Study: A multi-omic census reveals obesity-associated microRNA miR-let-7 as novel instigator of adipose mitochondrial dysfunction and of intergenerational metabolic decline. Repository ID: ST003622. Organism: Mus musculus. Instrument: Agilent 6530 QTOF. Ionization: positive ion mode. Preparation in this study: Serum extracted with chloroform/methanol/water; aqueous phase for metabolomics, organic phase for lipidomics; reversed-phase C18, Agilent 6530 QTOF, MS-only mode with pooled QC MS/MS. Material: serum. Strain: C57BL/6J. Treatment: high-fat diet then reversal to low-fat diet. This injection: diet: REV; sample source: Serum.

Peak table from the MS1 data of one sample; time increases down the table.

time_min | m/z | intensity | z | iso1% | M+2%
2.16 | 408.148 | 3.6e3 | 1 | 19 | -
2.16 | 130.047 | 9.1e2 | - | - | -
2.16 | 404.128 | 3.1e3 | - | - | -
2.16 | 374.168 | 7.5e2 | - | - | -
2.17 | 146.073 | 9.2e2 | - | - | -
2.17 | 186.073 | 8.0e2 | - | - | -
2.17 | 241.156 | 7.7e2 | - | - | -
2.18 | 184.984 | 8.5e2 | - | - | -
2.18 | 263.076 | 7.3e2 | - | - | -
2.18 | 234.134 | 1.4e3 | - | - | -
2.18 | 142.959 | 1.1e3 | - | - | -
2.18 | 223.990 | 9.8e2 | - | - | -
2.19 | 180.989 | 7.4e2 | - | - | -
2.19 | 140.962 | 7.3e2 | - | - | -
2.19 | 139.048 | 6.8e2 | - | - | -
2.19 | 224.127 | 1.3e3 | - | - | -
2.19 | 194.117 | 9.5e2 | - | - | -
2.19 | 173.079 | 8.1e2 | - | - | -
2.19 | 147.111 | 8.0e2 | - | - | -
2.19 | 90.510 | 7.4e2 | - | - | -
2.20 | 268.105 | 1.8e3 | - | - | -
2.20 | 174.956 | 9.8e2 | - | - | -
2.20 | 130.964 | 7.3e2 | - | - | -
2.20 | 257.970 | 6.8e2 | - | - | -
2.21 | 959.963 | 7.1e2 | - | - | -
2.22 | 203.052 | 2.0e3 | - | - | -
2.22 | 136.051 | 2.8e3 | - | - | -
2.22 | 146.077 | 9.5e2 | - | - | -
2.23 | 153.066 | 3.6e3 | - | - | -
2.23 | 124.086 | 1.0e3 | - | - | -
2.23 | 127.038 | 1.3e3 | - | - | -
2.23 | 216.045 | 1.3e3 | - | - | -
2.23 | 233.061 | 9.9e2 | - | - | -
2.24 | 154.978 | 1.1e3 | - | - | -
2.24 | 224.998 | 7.9e2 | - | - | -
2.24 | 149.020 | 2.3e3 | - | - | -
2.24 | 168.066 | 9.7e2 | - | - | -
2.25 | 144.062 | 9.6e2 | - | - | -
2.25 | 145.049 | 1.9e3 | - | - | -
2.26 | 240.121 | 1.2e3 | - | - | -
